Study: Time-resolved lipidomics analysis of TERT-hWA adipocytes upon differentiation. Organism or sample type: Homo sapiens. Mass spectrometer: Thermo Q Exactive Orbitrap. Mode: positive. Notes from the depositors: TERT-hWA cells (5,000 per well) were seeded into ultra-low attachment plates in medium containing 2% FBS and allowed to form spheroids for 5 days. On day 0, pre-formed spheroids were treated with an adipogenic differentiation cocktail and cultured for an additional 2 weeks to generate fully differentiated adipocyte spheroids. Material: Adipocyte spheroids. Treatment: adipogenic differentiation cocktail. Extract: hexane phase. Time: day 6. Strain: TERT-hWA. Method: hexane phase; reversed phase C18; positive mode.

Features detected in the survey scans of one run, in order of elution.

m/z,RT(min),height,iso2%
264.9286,22.38,7.6e4,-
499.9055,22.38,7.1e4,-
311.2949,22.38,6.5e4,-
303.2898,22.38,6.4e4,-
752.7918,22.38,6.2e4,-
263.0819,22.38,6.0e4,-
326.3421,22.38,6.0e4,-
488.3953,22.38,5.8e4,-
437.8759,22.43,2.1e5,-
363.2529,22.43,1.6e5,-
344.1049,22.43,1.3e5,-
641.8387,22.43,9.2e4,-
257.0999,22.43,6.9e4,-
719.8548,22.43,6.9e4,-
369.2989,22.43,6.3e4,-
422.2903,22.43,5.4e4,-
505.8639,22.47,1.6e5,-
536.8037,22.47,8.1e4,-
468.8157,22.47,7.7e4,-
796.7398,22.47,6.4e4,-
355.2892,22.47,6.3e4,-
429.8441,22.47,6.3e4,-
754.3386,22.47,5.9e4,-
560.5216,22.47,5.7e4,-
439.8725,22.47,5.6e4,-
332.3316,22.47,5.4e4,-
278.1319,22.47,5.3e4,-
291.1938,22.47,4.9e4,-
588.5534,22.47,4.6e4,-
478.8446,22.51,2.4e5,-
944.8649,22.51,1.2e5,-
828.8119,22.51,8.9e4,-
563.8224,22.51,6.9e4,-
420.9688,22.51,6.2e4,-
319.2847,22.51,5.9e4,-
762.8213,22.51,5.7e4,-
310.9134,22.51,5.2e4,-
507.8602,22.51,5.1e4,-
402.3583,22.51,4.7e4,-
383.3315,22.56,1.0e5,-
751.5633,22.56,5.5e4,-
447.9047,22.60,2.3e5,-
750.7944,22.60,9.6e4,-
465.3778,22.60,6.6e4,-
827.7100,22.60,5.9e4,-
334.8374,22.60,5.8e4,-
362.7596,22.60,5.2e4,-
267.2321,22.60,4.7e4,-
385.2923,22.60,4.6e4,-
899.7476,22.65,1.5e5,-
372.0665,22.65,8.5e4,-
896.8005,22.65,6.5e4,-
325.2210,22.65,6.3e4,-
321.2407,22.65,5.2e4,-
368.4256,22.65,5.1e4,-
961.8214,22.69,7.0e4,-
305.2456,22.69,5.9e4,-
476.4190,22.73,4.6e4,-
918.8500,22.78,1.4e5,-
261.1312,22.83,7.1e4,-
923.8075,22.83,6.7e4,-
358.2510,22.83,6.5e4,-
873.7326,22.87,6.8e4,-
989.8526,22.96,8.0e4,-
338.2324,22.96,6.1e4,-
359.2054,22.96,5.8e4,-
736.5444,22.96,5.4e4,-
866.8198,22.96,5.0e4,-
454.2936,22.96,4.9e4,-
283.1757,22.96,4.8e4,-
984.8969,23.01,1.3e5,-
429.3197,23.01,5.5e4,-
892.8341,23.05,8.9e4,-
898.7927,23.05,5.6e4,-
519.3610,23.05,4.6e4,-
368.2924,23.10,5.1e4,-
937.8212,23.28,2.3e5,-
394.3016,23.28,6.8e4,-
434.7810,23.28,5.4e4,-
287.9620,23.28,4.0e4,-
414.1838,23.32,6.1e4,-
355.2821,23.32,4.8e4,-
323.1471,23.32,4.1e4,-
708.5130,23.37,6.6e4,-
371.8851,23.37,5.1e4,-
352.2341,23.37,4.7e4,-
560.5221,23.37,4.1e4,-
497.8317,23.41,4.1e4,-
289.1416,23.46,4.9e4,-
699.7974,23.46,4.6e4,-
300.2171,23.46,3.8e4,-
355.2893,23.51,4.8e4,-
577.5396,23.55,8.5e4,-
402.3584,23.55,4.9e4,-
556.9443,23.55,4.1e4,-
379.2530,23.55,3.6e4,-
911.8053,23.60,1.8e5,-
351.0998,23.60,1.5e5,-
271.0332,23.60,7.0e4,-
361.8565,23.60,4.3e4,-
335.2561,23.60,4.0e4,-
256.0624,23.60,3.6e4,-
325.1993,23.64,4.7e4,-
319.2847,23.64,4.6e4,-
327.1786,23.69,5.4e4,-
316.2121,23.69,4.4e4,-
413.3235,23.69,4.3e4,-
320.2436,23.69,4.1e4,-
570.4374,23.73,1.9e5,-
278.1318,23.73,4.7e4,-
674.7755,23.73,4.5e4,-
377.2692,23.73,4.2e4,-
504.8480,23.78,4.7e4,-
986.9124,23.82,2.1e5,-
991.8670,23.82,1.2e5,-
263.0819,23.82,4.3e4,-
702.5371,23.82,4.2e4,-
309.1680,23.82,4.1e4,-
362.2166,23.82,3.7e4,-
880.8339,23.87,1.8e5,-
885.7903,23.87,9.4e4,-
272.2225,23.91,4.6e4,-
464.2930,23.91,3.9e4,-
287.1473,23.95,5.4e4,-
258.1705,23.95,4.9e4,-
588.5531,23.95,4.2e4,-
291.1941,23.95,3.7e4,-
297.1314,24.00,4.7e4,-
352.2345,24.00,4.5e4,-
317.1360,24.00,4.1e4,-
311.2948,24.04,4.3e4,-
363.3112,24.04,4.2e4,-
488.3956,24.04,3.6e4,-
368.4256,24.09,4.8e4,-
965.8521,24.13,1.1e5,-
304.3003,24.13,4.9e4,-
485.3598,24.13,4.2e4,-
960.8968,24.18,2.1e5,23
408.3326,24.18,4.3e4,-
297.1687,24.18,4.0e4,-
321.2406,24.22,5.0e4,-
336.2023,24.22,4.6e4,-
305.1725,24.22,3.8e4,-
754.3382,24.22,3.7e4,-
454.2936,24.26,4.5e4,-
402.3582,24.26,4.0e4,-
341.9308,24.31,4.9e4,-
317.1362,24.31,4.4e4,-
560.5217,24.31,4.4e4,-
699.7975,24.31,4.0e4,-
541.4513,24.35,5.8e4,-
939.8359,24.40,5.1e4,-
308.9407,24.40,5.0e4,-
339.1420,24.40,4.7e4,-
832.2423,24.40,4.5e4,-
934.8812,24.44,9.4e4,-
736.5447,24.44,4.1e4,-
256.0625,24.44,3.8e4,-
680.8676,24.48,4.7e4,-
277.9108,24.48,4.2e4,-
385.2925,24.48,4.0e4,-
349.2370,24.53,4.2e4,-
307.1894,24.53,3.5e4,-
329.2307,24.57,4.9e4,-
291.1943,24.57,4.4e4,-
311.1845,24.57,4.3e4,-
317.1944,24.57,4.1e4,-
436.8592,24.57,3.9e4,-
504.8486,24.62,5.3e4,-
308.2073,24.62,5.3e4,-
310.2006,24.62,4.9e4,-
305.2455,24.66,5.7e4,-
762.8214,24.66,4.4e4,-
277.1782,24.71,4.8e4,-
330.1703,24.71,4.6e4,-
330.2643,24.71,4.5e4,-
432.2814,24.75,4.9e4,-
555.1778,24.75,4.1e4,-
567.8928,24.80,5.1e4,-
363.3111,24.80,3.9e4,-
295.1157,24.84,4.7e4,-
908.8659,24.88,7.2e4,-
336.5680,24.88,5.4e4,-
323.1471,24.88,4.9e4,-
327.1784,24.88,4.1e4,-
810.7521,24.88,3.9e4,-
612.8796,24.93,7.3e4,-
335.1750,24.93,7.1e4,-
283.1157,24.93,5.0e4,-
309.1315,24.93,4.7e4,-
513.3717,24.98,8.3e4,-
429.3197,24.98,5.1e4,-
519.3608,24.98,4.5e4,-
988.9282,25.02,1.2e5,-
993.8836,25.02,7.4e4,-
316.2122,25.02,4.2e4,-
291.1942,25.02,4.2e4,-
335.2560,25.06,4.8e4,-
326.3421,25.06,4.6e4,-
256.0796,25.06,4.6e4,-
415.3170,25.06,4.3e4,-
389.2543,25.06,4.1e4,-
385.1543,25.11,5.2e4,-
349.2370,25.11,4.6e4,-
670.8383,25.15,4.9e4,-
336.2022,25.15,4.2e4,-
409.9185,25.15,3.8e4,-
289.1416,25.20,3.9e4,-
962.9126,25.24,6.3e4,-
454.2936,25.24,5.5e4,-
583.3786,25.24,5.1e4,-
317.1361,25.24,4.2e4,-
263.0819,25.29,4.6e4,-
464.2932,25.29,4.3e4,-
363.3112,25.29,4.3e4,-
507.8604,25.29,4.0e4,-
270.1125,25.33,4.9e4,-
674.7755,25.33,4.4e4,-
762.8207,25.33,4.4e4,-
286.2017,25.37,5.4e4,-
330.2641,25.37,4.6e4,-
498.4009,25.37,4.3e4,-
524.8347,25.37,4.0e4,-
493.4452,25.42,5.0e4,-
402.3584,25.42,4.6e4,-
322.2228,25.42,4.6e4,-
555.4664,25.42,4.5e4,-
374.3269,25.42,4.1e4,-
280.1757,25.46,4.0e4,-
311.1845,25.55,4.5e4,-
385.2923,25.55,4.1e4,-
409.9187,25.59,5.0e4,-
334.1864,25.59,4.9e4,-
310.2007,25.64,6.1e4,-
751.5628,25.64,5.0e4,-
810.7519,25.64,3.8e4,-
267.2687,25.68,5.3e4,-
415.3167,25.68,4.2e4,-
538.1453,25.68,3.9e4,-
343.1733,25.68,3.6e4,-
368.4255,25.73,5.1e4,-
332.3315,25.73,4.2e4,-
305.1725,25.73,4.0e4,-
310.2229,25.81,1.2e5,-
368.2647,25.81,4.2e4,-
316.2121,25.81,3.9e4,-
368.2922,25.86,6.5e4,-
389.2544,25.86,4.4e4,-
291.1942,25.86,4.4e4,-
571.4343,25.86,4.3e4,-
319.2845,25.90,5.8e4,-
507.8601,25.90,5.1e4,-
385.1544,25.90,4.7e4,-
478.9276,25.90,3.9e4,-
264.9287,25.95,4.3e4,-
493.8947,25.95,4.3e4,-
361.8565,25.95,4.0e4,-
330.1702,25.99,6.1e4,-
379.2528,25.99,4.8e4,-
551.5148,25.99,4.5e4,-
363.3110,26.04,4.6e4,-
497.3979,26.04,4.5e4,-
355.2819,26.08,4.7e4,-
553.1987,26.08,4.2e4,-
283.1757,26.12,4.8e4,-
761.2216,26.12,4.2e4,-
269.0746,26.17,4.7e4,-
497.8313,26.17,4.7e4,-
267.2687,26.17,4.1e4,-
602.8510,26.21,6.7e4,-
485.3599,26.21,4.8e4,-
391.2582,26.21,4.2e4,-
263.1641,26.21,4.0e4,-
694.8337,26.21,3.8e4,-
371.8851,26.26,5.1e4,-
305.1723,26.26,4.8e4,-
432.2813,26.26,4.3e4,-
270.1125,26.26,4.1e4,-
498.4007,26.26,4.0e4,-
279.1941,26.26,3.8e4,-
288.2172,26.30,4.2e4,-
293.1365,26.30,4.1e4,-
271.1897,26.34,4.7e4,-
356.3892,26.34,4.2e4,-
504.8493,26.39,4.6e4,-
680.8669,26.43,4.9e4,-
266.8499,26.48,4.2e4,-
339.1420,26.52,5.1e4,-
256.0796,26.52,4.4e4,-
311.2948,26.56,5.1e4,-
429.3196,26.56,4.5e4,-
322.2957,26.56,3.7e4,-
400.8280,26.61,8.9e4,-
330.2640,26.65,4.4e4,-
399.3476,26.74,4.2e4,-
352.3062,26.79,9.0e4,-
298.2460,26.79,6.2e4,-
300.2169,26.79,5.4e4,-
277.2157,26.79,5.0e4,-
567.5741,26.79,4.6e4,-
317.1362,26.79,4.6e4,-
294.1552,26.83,1.6e5,-
338.3420,26.83,4.6e4,-
351.9123,26.87,1.8e5,-
395.3566,26.87,1.4e5,-
281.2110,26.87,5.2e4,-
284.2223,26.87,5.0e4,-
252.0508,26.87,4.5e4,-
288.2254,26.92,9.5e4,-
311.1844,26.92,5.2e4,-
325.2924,26.92,4.7e4,-
308.2799,26.96,2.3e5,-
281.1653,26.96,1.1e5,-
701.2559,26.96,6.6e4,-
419.3522,26.96,6.0e4,-
349.2371,26.96,6.0e4,-
585.4775,26.96,5.0e4,-
761.2212,26.96,5.0e4,-
539.1645,26.96,4.8e4,-
327.1785,26.96,4.7e4,-
432.2813,26.96,4.4e4,-
537.1672,27.01,1.8e5,-
336.5680,27.01,6.8e4,-
285.2984,27.01,6.6e4,-
278.1317,27.01,6.6e4,-
326.3420,27.01,6.0e4,-
286.2743,27.01,4.8e4,-
263.1639,27.01,4.6e4,-
357.1471,27.05,8.0e4,-
267.2686,27.05,5.2e4,-
529.4622,27.05,5.0e4,-
387.1360,27.05,4.9e4,-
553.1981,27.05,4.8e4,-
307.1896,27.05,4.1e4,-
295.2632,27.05,4.1e4,-
391.3112,27.05,3.7e4,-
279.2321,27.09,1.4e5,-
371.1016,27.09,7.1e4,-
330.3006,27.09,6.3e4,-
257.2114,27.09,5.2e4,-
527.8669,27.09,5.1e4,-
383.3315,27.09,4.4e4,-
355.2821,27.09,4.4e4,-
393.2898,27.14,1.9e5,-
445.6368,27.14,1.4e5,-
315.2534,27.14,1.3e5,-
252.1890,27.14,1.2e5,-
263.6846,27.14,1.0e5,-
274.1886,27.14,6.3e4,-
773.2756,27.14,6.3e4,-
485.3599,27.14,5.6e4,-
876.8009,27.14,5.5e4,-
259.2054,27.14,4.3e4,-
546.3437,27.18,1.6e5,-
344.2280,27.18,1.0e5,-
434.7808,27.18,6.2e4,-
519.3607,27.18,5.8e4,-
341.0941,27.18,4.7e4,-
874.7862,27.18,4.2e4,-
256.8509,27.23,1.4e5,-
253.1801,27.23,1.3e5,-
263.9356,27.23,6.7e4,-
544.4582,27.23,4.9e4,-
289.2740,27.27,1.9e5,-
527.3656,27.27,1.5e5,-
330.1702,27.27,5.8e4,-
338.3419,27.27,5.6e4,-
311.2203,27.27,5.0e4,-
504.8503,27.27,4.9e4,-
313.2740,27.32,1.2e5,-
370.1290,27.32,1.2e5,-
552.1978,27.32,1.1e5,-
332.8402,27.32,6.9e4,-
325.1992,27.32,5.6e4,-
538.1453,27.32,5.2e4,-
279.1435,27.32,4.3e4,-
385.7758,27.36,7.9e4,-
399.3475,27.36,5.0e4,-
391.2583,27.36,4.9e4,-
271.1899,27.36,4.8e4,-
291.1571,27.36,3.9e4,-
275.2585,27.41,2.1e5,-
548.3760,27.41,7.1e4,-
754.3385,27.41,6.9e4,-
406.7860,27.41,6.8e4,-
380.8274,27.41,6.3e4,-
256.8210,27.41,5.8e4,-
832.2418,27.41,4.8e4,-
293.8688,27.41,4.3e4,-
475.4155,27.45,2.1e5,-
272.1496,27.45,1.3e5,-
257.1907,27.45,1.1e5,-
405.8493,27.45,8.7e4,-
326.2690,27.45,7.6e4,-
585.4499,27.45,7.2e4,-
666.6880,27.45,6.7e4,-
290.1602,27.45,5.8e4,-
258.1705,27.45,5.7e4,-
284.2223,27.45,5.7e4,-
463.1315,27.45,5.5e4,-
